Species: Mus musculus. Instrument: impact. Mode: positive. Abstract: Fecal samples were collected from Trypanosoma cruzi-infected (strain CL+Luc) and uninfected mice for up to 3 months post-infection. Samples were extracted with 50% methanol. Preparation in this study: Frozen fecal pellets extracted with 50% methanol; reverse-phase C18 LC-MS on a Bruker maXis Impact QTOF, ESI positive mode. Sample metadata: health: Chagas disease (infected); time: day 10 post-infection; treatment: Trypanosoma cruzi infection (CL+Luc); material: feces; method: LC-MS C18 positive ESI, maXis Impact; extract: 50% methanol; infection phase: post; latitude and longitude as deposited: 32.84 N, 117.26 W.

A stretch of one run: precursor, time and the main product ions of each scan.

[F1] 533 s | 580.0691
mz = { 87.052,89.068,117.096,157.128,175.140,177.118,233.180,255.158,305.160,313.200,331.214,389.254,421.242,425.271,447.293,454.296,505.333,563.376 };
rel = { 26,31,61,34,47,25,34,26,26,39,41,100,29,25,56,30,72,51 };

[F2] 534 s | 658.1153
mz = { 87.052,89.066,115.081,117.097,133.091,157.129,175.138,177.118,313.201,389.256,419.263,447.292,505.342,600.409,621.416,654.759,655.092,655.427 };
rel = { 31,48,37,100,60,31,50,36,32,26,27,35,32,28,29,31,48,41 };

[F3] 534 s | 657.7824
mz = { 87.050,99.087,115.081,117.097,133.091,175.137,233.180,363.200,389.251,447.295,505.336,600.068,637.419,653.409,654.419,654.762,655.096,655.425 };
rel = { 33,29,42,100,73,67,31,28,37,41,58,30,32,27,38,65,64,61 };

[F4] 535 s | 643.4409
mz = { 87.053,89.064,99.087,115.080,117.096,133.091,157.128,175.139,177.116,313.201,389.251,419.261,447.298,579.376,640.084,640.414,640.755,641.439 };
rel = { 44,37,40,34,92,91,73,76,53,56,53,40,54,37,59,100,67,54 };

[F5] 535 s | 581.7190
mz = { 87.051,117.097,133.092,157.129,175.139,233.180,299.144,313.195,331.213,387.243,389.251,447.291,505.339,506.337,537.325,563.374,564.375,581.717 };
rel = { 7,17,8,6,13,8,7,6,9,7,12,13,12,6,7,8,6,100 };

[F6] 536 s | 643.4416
mz = { 87.052,89.066,99.087,115.082,117.098,133.092,157.125,175.137,331.216,389.251,419.264,447.292,505.337,563.376,621.421,640.086,640.423,641.438 };
rel = { 47,31,35,38,100,54,27,59,25,52,34,39,46,34,29,43,69,35 };

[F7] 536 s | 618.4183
mz = { 87.050,99.087,117.098,157.127,175.138,233.178,313.203,389.258,447.295,505.332,512.308,563.386,595.340,615.059,615.409,615.740,616.075,616.408 };
rel = { 23,33,51,21,37,21,19,28,43,29,19,21,24,26,100,81,80,39 };

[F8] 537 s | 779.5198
mz = { 87.052,99.087,115.083,117.097,157.111,157.127,175.140,233.180,313.203,389.253,431.283,447.295,505.334,607.367,621.419,665.416,723.468,779.520 };
rel = { 4,6,3,10,4,5,7,4,3,5,3,6,3,3,3,3,3,100 };

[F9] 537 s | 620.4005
mz = { 87.051,99.087,103.047,117.098,175.137,233.178,313.201,363.167,371.243,389.256,421.209,425.247,447.297,454.271,505.335,537.298,563.384,620.400 };
rel = { 5,7,6,12,9,6,8,6,6,15,5,5,12,5,11,5,6,100 };

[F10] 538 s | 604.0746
mz = { 87.053,115.081,117.097,133.091,175.140,233.179,331.211,377.180,389.254,447.299,505.338,563.371,586.048,600.727,601.066,601.404,601.727,602.069 };
rel = { 18,15,35,13,39,16,22,18,33,45,21,17,13,39,100,23,19,16 };

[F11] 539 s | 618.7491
mz = { 99.086,108.093,115.080,117.097,157.127,175.139,177.121,233.179,313.205,389.256,447.294,505.338,563.378,615.408,615.742,616.078,616.410,616.749 };
rel = { 6,5,6,17,8,9,5,5,5,12,9,13,5,85,100,41,28,7 };

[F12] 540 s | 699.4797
mz = { 117.096,133.092,157.110,157.127,175.138,233.179,331.210,371.241,389.253,447.295,505.335,506.347,563.377,564.382,621.421,679.459,696.221,699.479 };
rel = { 8,3,3,3,5,2,4,2,7,7,7,2,6,3,4,3,3,100 };

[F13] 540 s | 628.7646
mz = { 115.082,117.098,133.091,157.129,175.139,177.116,223.069,299.065,331.210,355.070,389.254,411.248,447.296,505.335,563.371,621.421,625.380,626.419 };
rel = { 36,100,43,28,56,33,42,29,34,70,56,31,75,62,30,31,62,32 };

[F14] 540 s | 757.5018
mz = { 108.093,115.081,117.097,157.128,175.139,186.130,233.178,389.255,447.293,467.310,496.335,505.336,563.354,563.378,621.410,679.456,737.485,757.502 };
rel = { 4,4,14,4,9,5,7,8,8,5,4,7,4,5,6,5,5,100 };

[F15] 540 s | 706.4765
mz = { 87.051,89.067,99.087,115.081,117.097,133.092,175.139,177.117,233.177,389.252,637.419,639.393,648.773,670.456,703.126,703.457,703.789,706.472 };
rel = { 17,30,19,25,67,43,29,31,21,20,19,18,23,33,19,43,43,100 };

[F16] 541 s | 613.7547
mz = { 115.081,117.098,133.093,157.127,175.137,313.204,349.186,355.072,389.252,447.291,505.333,563.365,564.377,581.347,610.734,611.064,611.393,611.892 };
rel = { 16,43,16,16,31,17,13,13,27,33,32,19,14,17,21,14,100,38 };

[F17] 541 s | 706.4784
mz = { 87.053,89.066,99.086,117.096,133.091,144.082,157.127,175.138,177.119,233.180,389.252,648.774,649.103,670.464,670.963,703.124,703.464,703.787 };
rel = { 40,63,39,100,93,52,41,96,53,45,39,44,59,34,33,50,60,34 };

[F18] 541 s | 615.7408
mz = { 87.051,89.066,117.098,133.093,144.081,175.137,233.181,313.203,349.187,371.244,389.252,447.289,476.305,505.335,563.381,581.353,612.389,615.742 };
rel = { 5,5,11,10,4,8,5,5,4,4,12,15,4,12,9,5,5,100 };

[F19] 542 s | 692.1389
mz = { 89.066,99.088,115.080,117.097,133.092,157.126,175.138,177.117,233.177,389.253,447.298,505.341,563.379,634.432,688.435,688.780,689.115,689.452 };
rel = { 49,29,30,100,41,46,77,37,35,34,58,38,34,32,28,42,77,38 };

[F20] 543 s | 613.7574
mz = { 87.052,89.066,115.082,117.098,133.092,175.139,331.215,349.185,389.250,407.228,447.295,505.335,563.373,581.359,610.396,610.733,611.391,611.895 };
rel = { 27,24,28,82,34,48,28,27,64,30,74,57,35,23,29,36,100,72 };

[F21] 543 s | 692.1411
mz = { 87.050,89.067,99.087,115.081,117.097,133.093,157.128,175.138,177.116,389.252,447.297,505.337,563.377,621.417,679.466,688.785,689.112,689.451 };
rel = { 32,39,48,47,100,46,45,68,39,48,42,39,42,31,30,44,46,45 };

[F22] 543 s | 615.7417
mz = { 87.051,89.067,117.097,133.093,157.108,157.128,175.138,233.179,331.214,349.192,371.242,389.254,447.297,448.294,476.298,505.333,563.377,615.742 };
rel = { 9,4,10,5,4,4,12,6,4,9,5,20,19,4,5,13,11,100 };

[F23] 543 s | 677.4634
mz = { 89.067,99.087,115.082,117.096,133.092,157.127,175.139,233.179,447.291,505.339,609.382,667.429,673.767,674.108,674.446,674.771,675.101,675.446 };
rel = { 31,41,44,78,65,63,99,43,52,33,34,31,31,77,100,34,46,33 };

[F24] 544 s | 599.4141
mz = { 89.068,115.081,117.098,133.093,157.125,175.139,186.129,305.160,313.201,363.200,389.254,421.242,447.294,483.306,505.337,537.324,563.379,595.365 };
rel = { 53,46,100,55,40,47,38,37,44,43,85,61,93,37,66,45,48,48 };

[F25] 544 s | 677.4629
mz = { 87.052,89.067,99.087,115.083,117.097,133.091,157.127,166.096,175.138,177.117,233.179,349.187,447.289,505.330,651.432,674.107,674.445,674.776 };
rel = { 49,48,43,29,100,56,29,34,36,29,33,29,42,29,29,57,87,38 };

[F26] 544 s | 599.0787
mz = { 117.098,133.092,157.128,175.139,233.181,305.161,331.211,363.201,371.243,389.253,447.297,479.286,505.337,537.323,563.387,595.368,596.066,596.396 };
rel = { 97,38,47,77,35,48,80,47,35,91,100,47,80,45,56,55,34,54 };

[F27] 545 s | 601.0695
mz = { 89.067,117.098,133.091,157.109,175.137,305.162,313.203,331.216,363.205,389.254,425.259,447.292,454.290,505.337,537.322,563.381,598.382,601.067 };
rel = { 5,16,6,6,8,8,7,7,7,16,6,14,5,13,5,10,6,100 };

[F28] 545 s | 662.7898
mz = { 87.052,89.066,99.087,115.082,117.097,133.092,144.082,157.128,175.139,177.118,435.263,447.291,463.293,505.338,659.432,659.765,660.100,660.760 };
rel = { 29,39,35,28,87,63,32,46,71,44,31,29,29,41,76,100,87,29 };

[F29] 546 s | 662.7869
mz = { 87.051,89.067,99.088,115.081,117.097,133.091,157.127,175.139,233.178,389.255,435.254,447.289,505.335,521.329,659.436,659.768,659.947,660.102 };
rel = { 40,38,46,55,100,73,40,69,52,42,35,61,64,32,98,77,49,41 };

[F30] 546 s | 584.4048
mz = { 117.097,133.092,175.138,233.180,313.203,371.244,389.253,390.257,433.280,435.256,447.291,505.344,551.343,563.380,581.050,581.380,582.369,582.871 };
rel = { 76,43,41,45,61,34,100,35,31,40,86,51,44,42,40,50,63,62 };
